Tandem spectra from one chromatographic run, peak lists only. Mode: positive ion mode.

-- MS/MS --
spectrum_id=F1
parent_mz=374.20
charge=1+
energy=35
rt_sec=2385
339.12   100, 356.92   28

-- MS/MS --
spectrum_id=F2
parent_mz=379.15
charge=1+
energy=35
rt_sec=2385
171.15   21, 185.11   9, 203.14   12, 265.17   6, 310.01   9, 311.07   32, 343.23   7, 361.21   100

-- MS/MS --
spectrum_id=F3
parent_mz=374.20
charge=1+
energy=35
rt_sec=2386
339.09   100, 356.90   29

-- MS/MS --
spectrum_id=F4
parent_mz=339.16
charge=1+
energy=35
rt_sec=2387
137.13   5, 173.16   6, 179.06   14, 215.20   4, 279.23   7, 281.14   5, 295.15   16, 297.16   100, 321.16   29

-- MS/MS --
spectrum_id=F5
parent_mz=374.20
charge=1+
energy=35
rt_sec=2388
339.15   100, 356.88   30

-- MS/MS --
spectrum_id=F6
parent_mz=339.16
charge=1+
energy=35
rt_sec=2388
137.12   4, 173.18   6, 179.14   13, 215.19   4, 279.24   7, 281.23   6, 295.16   16, 297.15   100, 321.26   29

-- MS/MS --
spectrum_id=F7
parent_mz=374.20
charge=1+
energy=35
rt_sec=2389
339.15   100, 356.88   30

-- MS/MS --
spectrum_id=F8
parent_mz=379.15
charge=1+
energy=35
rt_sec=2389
171.11   15, 185.12   8, 203.16   14, 265.12   8, 309.96   28, 311.06   96, 323.19   6, 343.22   8, 361.17   100

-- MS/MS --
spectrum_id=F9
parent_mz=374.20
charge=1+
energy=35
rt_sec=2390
339.13   100, 356.93   28

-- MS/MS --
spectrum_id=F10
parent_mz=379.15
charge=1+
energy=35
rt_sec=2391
171.17   13, 185.08   7, 203.13   10, 265.29   4, 309.99   23, 311.06   100, 361.18   71

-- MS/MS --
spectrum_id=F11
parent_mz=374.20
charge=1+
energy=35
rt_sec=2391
339.14   100, 357.00   29

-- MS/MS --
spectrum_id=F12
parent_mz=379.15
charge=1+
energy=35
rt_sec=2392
171.15   14, 185.19   5, 203.14   9, 309.99   37, 311.02   100, 343.30   5, 361.21   49

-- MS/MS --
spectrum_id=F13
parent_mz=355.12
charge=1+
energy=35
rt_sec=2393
295.08   6, 309.11   6, 337.16   100

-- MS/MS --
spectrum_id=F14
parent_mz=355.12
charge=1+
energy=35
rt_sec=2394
295.12   6, 309.18   6, 337.15   100

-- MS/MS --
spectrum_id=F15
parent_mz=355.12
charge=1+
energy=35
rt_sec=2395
295.10   5, 309.14   6, 337.16   100

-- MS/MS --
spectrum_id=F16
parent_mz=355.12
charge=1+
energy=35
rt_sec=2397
295.07   4, 337.16   100

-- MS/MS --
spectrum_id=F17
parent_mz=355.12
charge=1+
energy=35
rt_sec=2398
337.14   100

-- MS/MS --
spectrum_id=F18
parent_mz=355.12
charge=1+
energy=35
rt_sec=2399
337.18   100

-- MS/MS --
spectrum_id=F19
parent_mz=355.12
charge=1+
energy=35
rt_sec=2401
337.14   100

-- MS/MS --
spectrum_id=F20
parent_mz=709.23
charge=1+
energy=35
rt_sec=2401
367.18   11, 381.24   24, 465.32   32, 469.17   11, 481.26   13, 485.37   12, 523.29   12, 592.41   12, 620.47   13, 638.44   23,
651.90   11, 665.35   20, 673.46   11, 681.31   13, 691.25   100, 694.27   13, 694.94   13, 708.94   11

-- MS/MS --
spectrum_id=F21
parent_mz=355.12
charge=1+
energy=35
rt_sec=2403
337.13   100

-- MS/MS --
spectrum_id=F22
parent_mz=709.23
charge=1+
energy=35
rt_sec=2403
381.24   20, 465.36   11, 481.32   8, 485.40   7, 605.39   6, 619.48   9, 633.53   7, 634.44   6, 635.63   8, 638.43   13,
652.05   8, 653.26   8, 665.32   23, 673.19   8, 681.24   7, 690.42   21, 691.28   100, 708.86   6

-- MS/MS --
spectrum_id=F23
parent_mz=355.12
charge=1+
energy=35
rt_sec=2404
337.16   100

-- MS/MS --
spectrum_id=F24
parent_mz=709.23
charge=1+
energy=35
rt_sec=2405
381.16   10, 421.29   4, 465.38   6, 481.37   9, 486.32   4, 588.51   4, 634.24   6, 637.78   5, 638.61   4, 641.39   4,
652.39   9, 663.39   4, 667.33   4, 673.17   9, 681.28   4, 690.64   10, 691.27   100

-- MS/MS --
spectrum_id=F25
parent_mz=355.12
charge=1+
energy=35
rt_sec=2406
337.16   100

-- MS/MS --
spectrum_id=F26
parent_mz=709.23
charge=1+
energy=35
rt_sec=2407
381.17   11, 409.15   8, 465.43   22, 469.31   7, 481.29   17, 485.19   25, 619.10   9, 637.34   10, 638.25   7, 649.18   7,
651.25   10, 652.36   8, 653.25   13, 664.42   6, 665.33   16, 673.37   8, 690.59   26, 691.28   100

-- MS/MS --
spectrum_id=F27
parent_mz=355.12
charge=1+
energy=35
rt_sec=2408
337.14   100

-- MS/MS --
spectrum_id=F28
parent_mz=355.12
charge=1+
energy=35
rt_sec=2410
337.17   100

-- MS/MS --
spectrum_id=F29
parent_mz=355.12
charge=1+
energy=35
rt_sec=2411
337.15   100

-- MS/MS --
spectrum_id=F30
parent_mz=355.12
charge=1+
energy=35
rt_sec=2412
337.16   100

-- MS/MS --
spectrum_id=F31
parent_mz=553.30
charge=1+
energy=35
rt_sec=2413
259.18   7, 331.24   5, 387.16   7, 391.30   20, 441.33   4, 455.33   14, 483.26   100, 535.29   13

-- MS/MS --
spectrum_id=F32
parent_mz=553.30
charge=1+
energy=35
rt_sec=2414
259.16   6, 331.17   5, 387.15   8, 391.27   22, 441.29   4, 455.26   15, 483.28   100, 484.29   8, 535.34   15

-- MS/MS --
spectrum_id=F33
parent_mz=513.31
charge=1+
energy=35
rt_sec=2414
241.29   4, 284.98   7, 351.28   100, 379.48   6, 417.47   13, 421.22   6, 423.21   4, 441.26   14, 457.38   5, 459.31   22,
467.15   9, 471.11   8, 477.26   23, 495.25   81

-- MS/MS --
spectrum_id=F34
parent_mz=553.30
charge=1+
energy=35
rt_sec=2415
259.16   5, 331.11   6, 373.22   4, 387.26   5, 391.29   21, 455.23   14, 483.23   100, 484.34   5, 535.39   12

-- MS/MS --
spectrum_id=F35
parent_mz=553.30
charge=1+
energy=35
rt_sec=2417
259.16   8, 331.15   5, 387.14   8, 391.24   23, 441.25   4, 455.27   15, 483.25   100, 484.30   7, 535.34   13

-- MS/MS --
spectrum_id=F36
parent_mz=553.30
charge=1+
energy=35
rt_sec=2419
259.05   7, 331.13   5, 373.21   4, 387.19   7, 391.26   23, 431.18   4, 455.25   13, 483.27   100, 484.34   5, 535.32   15

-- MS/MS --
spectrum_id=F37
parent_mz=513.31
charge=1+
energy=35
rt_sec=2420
285.05   8, 333.27   8, 351.27   100, 378.19   10, 393.10   12, 409.22   8, 423.33   9, 429.32   9, 441.18   17, 457.31   22,
467.08   11, 469.35   16, 471.09   22, 472.25   17, 477.37   18, 485.30   9, 495.20   79, 498.30   11

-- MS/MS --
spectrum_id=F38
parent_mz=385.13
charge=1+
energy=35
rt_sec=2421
367.13   100

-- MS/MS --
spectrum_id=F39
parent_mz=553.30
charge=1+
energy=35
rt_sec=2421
259.15   7, 331.20   5, 373.22   5, 387.19   8, 391.27   27, 431.24   9, 455.26   15, 483.25   100, 484.24   5, 535.34   15

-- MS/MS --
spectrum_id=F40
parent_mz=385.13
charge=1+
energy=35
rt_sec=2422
367.13   100

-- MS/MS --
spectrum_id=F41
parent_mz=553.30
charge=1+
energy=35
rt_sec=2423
259.16   7, 331.19   6, 387.14   8, 391.27   27, 431.20   10, 455.25   15, 483.24   100, 484.29   6, 535.30   18

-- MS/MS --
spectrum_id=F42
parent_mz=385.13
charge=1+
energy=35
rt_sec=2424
367.13   100

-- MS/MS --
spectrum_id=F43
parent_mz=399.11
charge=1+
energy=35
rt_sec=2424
381.11   100

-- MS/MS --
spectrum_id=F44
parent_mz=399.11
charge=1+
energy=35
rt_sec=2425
381.09   100

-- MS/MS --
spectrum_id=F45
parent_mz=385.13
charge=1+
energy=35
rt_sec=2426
367.12   100

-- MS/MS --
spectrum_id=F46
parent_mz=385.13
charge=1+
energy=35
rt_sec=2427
367.13   100

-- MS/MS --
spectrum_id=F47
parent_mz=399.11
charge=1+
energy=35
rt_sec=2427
381.10   100

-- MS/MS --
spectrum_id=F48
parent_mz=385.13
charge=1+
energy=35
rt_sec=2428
367.16   100

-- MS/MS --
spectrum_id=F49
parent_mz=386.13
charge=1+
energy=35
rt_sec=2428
368.13   100

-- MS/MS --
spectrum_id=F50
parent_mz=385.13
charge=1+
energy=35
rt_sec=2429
367.16   100

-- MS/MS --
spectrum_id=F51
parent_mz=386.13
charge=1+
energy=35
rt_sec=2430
368.12   100

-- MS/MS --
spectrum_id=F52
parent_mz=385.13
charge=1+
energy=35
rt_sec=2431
367.15   100

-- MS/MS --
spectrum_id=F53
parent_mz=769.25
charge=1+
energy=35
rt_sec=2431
413.19   13, 439.13   10, 441.29   9, 521.39   9, 569.28   11, 571.31   25, 607.34   11, 656.45   9, 677.26   9, 683.50   11,
693.24   10, 708.95   7, 723.39   18, 724.38   9, 725.26   14, 733.22   14, 750.64   24, 751.35   100

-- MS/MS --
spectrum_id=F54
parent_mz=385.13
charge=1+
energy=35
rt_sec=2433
367.13   100

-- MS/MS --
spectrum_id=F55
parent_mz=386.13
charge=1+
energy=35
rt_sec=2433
368.15   100

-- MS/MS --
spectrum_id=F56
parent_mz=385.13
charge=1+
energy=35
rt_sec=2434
367.15   100

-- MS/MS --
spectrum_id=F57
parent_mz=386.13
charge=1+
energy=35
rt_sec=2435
368.18   100

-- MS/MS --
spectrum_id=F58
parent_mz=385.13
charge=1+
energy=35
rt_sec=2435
367.13   100

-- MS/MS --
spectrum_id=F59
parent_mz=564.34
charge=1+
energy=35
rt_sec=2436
402.22   14, 428.19   22, 461.32   19, 464.49   18, 473.39   19, 491.32   48, 504.33   16, 505.32   27, 507.25   15, 509.20   30,
520.49   18, 533.33   26, 534.73   100, 537.29   23, 546.27   61, 547.41   36, 549.48   23, 550.39   26

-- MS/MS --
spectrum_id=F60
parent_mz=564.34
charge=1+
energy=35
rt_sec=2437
349.36   52, 371.16   32, 431.40   31, 463.34   59, 473.23   48, 491.25   100, 492.30   100, 495.15   32, 505.22   52, 518.11   31,
520.14   30, 522.29   29, 532.22   62, 533.17   28, 534.91   37, 537.41   54, 546.74   28, 547.36   42

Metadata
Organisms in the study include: Glycyrrhiza glabra, Glycyrrhiza pallidiflora, Glycyrrhiza uralensis
Mass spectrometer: LTQ-FT (Thermo Fisher Scientific)
This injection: isolate: KDRI2022_SE34_GG0001; organism: Glycyrrhiza glabra; tissue: leaf
Dataset: Comparison of leaf metabolits among Glycyrrhiza species
